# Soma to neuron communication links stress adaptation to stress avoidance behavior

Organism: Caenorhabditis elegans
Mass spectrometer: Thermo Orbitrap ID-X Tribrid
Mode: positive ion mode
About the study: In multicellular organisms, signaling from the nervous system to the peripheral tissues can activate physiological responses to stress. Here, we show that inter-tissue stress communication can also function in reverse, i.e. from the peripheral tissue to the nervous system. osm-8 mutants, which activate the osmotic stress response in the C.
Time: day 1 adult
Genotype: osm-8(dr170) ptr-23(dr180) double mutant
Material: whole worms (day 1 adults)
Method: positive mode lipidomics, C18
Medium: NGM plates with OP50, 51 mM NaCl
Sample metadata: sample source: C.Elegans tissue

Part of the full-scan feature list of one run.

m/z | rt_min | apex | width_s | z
777.649 | 16.82 | 2.2e5 | 8 | -
878.663 | 16.82 | 2.0e5 | 8 | -
786.635 | 16.82 | 1.9e5 | 8 | -
848.685 | 16.82 | 1.7e5 | 6 | -
839.660 | 16.85 | 9.1e5 | 9 | 1
770.605 | 16.85 | 3.6e5 | 9 | -
1486.154 | 16.85 | 2.2e5 | 9 | 1
716.581 | 16.85 | 1.6e5 | 14 | -
798.601 | 16.90 | 5.4e5 | 6 | 1
674.572 | 16.92 | 5.9e5 | 8 | 1
745.621 | 16.92 | 5.4e5 | 8 | 1
748.585 | 16.92 | 3.5e5 | 8 | 1
706.598 | 16.92 | 1.8e5 | 11 | -
449.337 | 16.92 | 1.7e5 | 24 | -
650.572 | 16.95 | 1.1e6 | 9 | 1
854.666 | 16.95 | 7.6e5 | 9 | 1
772.666 | 16.95 | 3.8e5 | 6 | -
884.673 | 16.95 | 3.1e5 | 6 | 1
877.745 | 16.95 | 3.0e5 | 6 | 1
678.566 | 16.95 | 2.6e5 | 12 | 1
678.603 | 16.95 | 2.4e5 | 6 | -
655.527 | 16.95 | 2.4e5 | 6 | -
624.592 | 17.00 | 8.7e5 | 6 | 1
824.616 | 17.00 | 7.9e5 | 6 | 1
866.663 | 17.00 | 3.1e5 | 8 | 1
330.191 | 17.00 | 1.5e5 | 213 | -
612.556 | 17.02 | 9.1e5 | 9 | 1
643.527 | 17.02 | 6.3e5 | 9 | 1
666.603 | 17.02 | 6.1e5 | 8 | 1
780.588 | 17.02 | 3.9e5 | 8 | 1
339.289 | 17.02 | 2.7e5 | 8 | -
659.484 | 17.02 | 2.1e5 | 6 | -
746.608 | 17.05 | 1.4e6 | 6 | 1
728.582 | 17.05 | 1.3e6 | 6 | 1
775.632 | 17.05 | 1.1e6 | 8 | 1
450.430 | 17.05 | 3.8e5 | 6 | -
617.511 | 17.05 | 3.4e5 | 11 | 1
788.653 | 17.05 | 2.8e5 | 8 | -
853.480 | 17.07 | 3.2e5 | 6 | -
997.742 | 17.07 | 1.5e5 | 8 | -
662.572 | 17.10 | 1.6e6 | 8 | 1
656.619 | 17.10 | 4.0e5 | 6 | -
690.603 | 17.10 | 3.6e5 | 6 | -
640.551 | 17.10 | 2.5e5 | 9 | 1
603.534 | 17.10 | 2.3e5 | 6 | -
826.633 | 17.13 | 1.6e5 | 9 | -
770.606 | 17.13 | 1.6e5 | 9 | -
652.551 | 17.15 | 5.0e5 | 6 | -
796.582 | 17.15 | 3.8e5 | 8 | 1
886.689 | 17.15 | 2.6e5 | 8 | 1
748.585 | 17.15 | 2.3e5 | 6 | -
386.254 | 17.15 | 2.1e5 | 232 | -
576.571 | 17.18 | 8.5e5 | 8 | 1
766.571 | 17.18 | 4.6e5 | 8 | 1
796.665 | 17.18 | 3.4e5 | 6 | 1
616.564 | 17.18 | 3.2e5 | 5 | -
682.645 | 17.20 | 1.0e6 | 8 | 1
711.697 | 17.20 | 9.9e5 | 8 | 1
842.663 | 17.20 | 8.7e5 | 9 | 1
812.616 | 17.20 | 7.7e5 | 8 | 1
804.647 | 17.20 | 6.9e5 | 9 | 1
789.684 | 17.20 | 6.4e5 | 9 | 1
627.613 | 17.20 | 5.9e5 | 6 | -
725.713 | 17.20 | 5.0e5 | 6 | 1
812.733 | 17.23 | 1.8e6 | 8 | 1
1349.214 | 17.23 | 1.3e6 | 6 | 1
748.614 | 17.23 | 1.1e6 | 8 | -
686.593 | 17.23 | 7.3e5 | 14 | 1
826.749 | 17.23 | 6.8e5 | 8 | 1
1371.195 | 17.23 | 5.4e5 | 6 | 1
707.618 | 17.23 | 5.1e5 | 6 | 1
725.628 | 17.23 | 3.9e5 | 6 | -
1270.160 | 17.23 | 3.6e5 | 6 | 1
1395.272 | 17.23 | 3.1e5 | 9 | 1
1469.211 | 17.23 | 3.0e5 | 6 | -
798.718 | 17.23 | 3.0e5 | 6 | -
664.587 | 17.23 | 2.5e5 | 11 | -
267.159 | 17.23 | 2.0e5 | 230 | -
676.587 | 17.25 | 6.5e5 | 8 | 1
651.556 | 17.25 | 4.2e5 | 8 | -
788.652 | 17.25 | 2.9e5 | 9 | -
784.703 | 17.25 | 2.2e5 | 6 | -
819.695 | 17.28 | 4.6e5 | 9 | 1
669.566 | 17.28 | 3.7e5 | 9 | -
714.624 | 17.28 | 3.4e5 | 11 | 1
691.548 | 17.28 | 2.1e5 | 12 | 1
846.702 | 17.30 | 7.5e5 | 6 | -
823.666 | 17.30 | 4.4e5 | 6 | 1
824.616 | 17.30 | 4.3e5 | 6 | 1
678.600 | 17.30 | 2.2e5 | 6 | -
798.754 | 17.33 | 6.8e5 | 6 | 1
712.645 | 17.35 | 1.6e6 | 6 | 1
525.560 | 17.35 | 5.5e5 | 6 | -
753.671 | 17.35 | 4.7e5 | 6 | 1
864.724 | 17.35 | 4.5e5 | 8 | -
489.539 | 17.35 | 3.5e5 | 6 | -
770.722 | 17.35 | 3.4e5 | 8 | 1
756.708 | 17.35 | 3.1e5 | 9 | 1
796.665 | 17.38 | 1.7e6 | 6 | 1
836.658 | 17.38 | 1.1e6 | 8 | 1
859.734 | 17.38 | 9.6e5 | 8 | 1
770.605 | 17.38 | 4.0e5 | 8 | 1
652.623 | 17.38 | 1.7e5 | 6 | -
742.598 | 17.41 | 1.5e6 | 6 | 1
770.629 | 17.41 | 9.2e5 | 6 | 1
626.572 | 17.41 | 4.7e5 | 9 | 1
1492.201 | 17.41 | 2.1e5 | 6 | -
494.296 | 17.41 | 1.7e5 | 212 | -
539.540 | 17.43 | 1.4e6 | 6 | -
584.598 | 17.43 | 5.0e5 | 6 | -
804.647 | 17.43 | 4.5e5 | 9 | -
704.582 | 17.43 | 4.5e5 | 8 | 1
732.613 | 17.43 | 2.5e5 | 6 | -
631.527 | 17.43 | 1.6e5 | 8 | -
853.676 | 17.46 | 4.3e5 | 9 | 1
756.670 | 17.46 | 2.7e5 | 6 | -
913.743 | 17.46 | 1.6e5 | 14 | -
413.266 | 17.48 | 6.8e5 | 84 | -
654.567 | 17.48 | 2.3e5 | 6 | -
822.598 | 17.48 | 1.8e5 | 6 | -
638.572 | 17.51 | 1.1e6 | 8 | 1
759.637 | 17.51 | 6.9e5 | 8 | 1
762.600 | 17.51 | 5.5e5 | 6 | 1
643.527 | 17.51 | 4.0e5 | 8 | 1
868.680 | 17.51 | 3.6e5 | 9 | 1
666.603 | 17.51 | 2.1e5 | 8 | -
669.566 | 17.53 | 2.2e5 | 8 | -
769.587 | 17.56 | 8.9e5 | 8 | 1
772.621 | 17.56 | 6.1e5 | 9 | 1
686.593 | 17.56 | 5.8e5 | 8 | -
608.598 | 17.56 | 2.7e5 | 6 | -
768.613 | 17.56 | 1.8e5 | 9 | -
666.567 | 17.58 | 9.3e5 | 11 | 1
620.597 | 17.58 | 8.0e5 | 6 | 1
694.598 | 17.58 | 5.5e5 | 8 | 1
692.582 | 17.58 | 2.2e5 | 8 | 1
603.534 | 17.58 | 1.7e5 | 6 | -
768.587 | 17.61 | 6.6e5 | 8 | -
886.733 | 17.61 | 4.5e5 | 6 | -
914.766 | 17.61 | 4.2e5 | 6 | 1
664.587 | 17.61 | 3.8e5 | 8 | 1
832.240 | 17.61 | 3.3e5 | 6 | 1
789.647 | 17.61 | 3.0e5 | 8 | 1
730.598 | 17.61 | 2.8e5 | 6 | -
830.663 | 17.63 | 1.2e6 | 9 | 1
596.597 | 17.63 | 8.1e5 | 6 | 1
841.687 | 17.63 | 7.8e5 | 6 | -
870.739 | 17.63 | 6.5e5 | 6 | -
805.616 | 17.63 | 5.2e5 | 5 | -
692.616 | 17.66 | 2.2e5 | 6 | -
784.623 | 17.66 | 2.2e5 | 6 | -
850.632 | 17.66 | 1.9e5 | 6 | -
769.666 | 17.68 | 1.2e6 | 6 | 1
798.718 | 17.68 | 9.5e5 | 6 | 1
815.700 | 17.68 | 8.9e5 | 9 | 1
733.595 | 17.68 | 7.4e5 | 6 | 1
798.682 | 17.68 | 3.9e5 | 6 | -
810.598 | 17.68 | 3.4e5 | 8 | -
812.734 | 17.68 | 3.4e5 | 6 | -
826.632 | 17.71 | 8.7e5 | 8 | 1
626.608 | 17.71 | 5.5e5 | 6 | 1
850.673 | 17.71 | 4.2e5 | 6 | -
784.702 | 17.71 | 3.1e5 | 6 | 1
780.587 | 17.71 | 2.3e5 | 8 | 1
810.680 | 17.71 | 2.0e5 | 6 | -
666.651 | 17.76 | 1.5e6 | 8 | 1
695.702 | 17.76 | 1.3e6 | 8 | 1
803.700 | 17.76 | 1.0e6 | 8 | 1
653.655 | 17.76 | 9.3e5 | 8 | 1
709.718 | 17.76 | 5.9e5 | 6 | -
1052.763 | 17.76 | 4.1e5 | 6 | -
718.598 | 17.76 | 3.7e5 | 6 | 1
746.629 | 17.76 | 2.3e5 | 6 | 1
660.590 | 17.79 | 1.5e6 | 6 | 1
683.666 | 17.79 | 8.7e5 | 6 | 1
725.713 | 17.79 | 5.2e5 | 6 | 1
696.662 | 17.79 | 2.9e5 | 6 | -
670.598 | 17.79 | 2.2e5 | 6 | -
739.728 | 17.79 | 2.0e5 | 6 | -
462.270 | 17.79 | 2.0e5 | 283 | -
657.543 | 17.81 | 4.8e5 | 9 | 1
680.618 | 17.81 | 4.4e5 | 8 | 1
730.598 | 17.81 | 3.0e5 | 9 | 1
758.628 | 17.81 | 1.6e5 | 12 | -
692.616 | 17.86 | 8.8e5 | 8 | 1
654.567 | 17.86 | 7.2e5 | 6 | 1
715.692 | 17.86 | 5.6e5 | 5 | -
682.599 | 17.86 | 3.3e5 | 6 | -
626.572 | 17.86 | 2.6e5 | 9 | -
575.501 | 17.89 | 1.8e6 | 6 | 1
654.639 | 17.89 | 7.5e5 | 6 | -
596.561 | 17.89 | 7.3e5 | 6 | -
728.640 | 17.89 | 4.7e5 | 6 | -
744.613 | 17.89 | 3.8e5 | 11 | 1
756.671 | 17.89 | 3.7e5 | 6 | -
772.644 | 17.89 | 1.8e5 | 9 | -
760.621 | 17.91 | 1.8e6 | 9 | 1
680.582 | 17.91 | 1.4e6 | 6 | 1
708.614 | 17.91 | 7.8e5 | 6 | 1
850.673 | 17.91 | 5.2e5 | 6 | 1
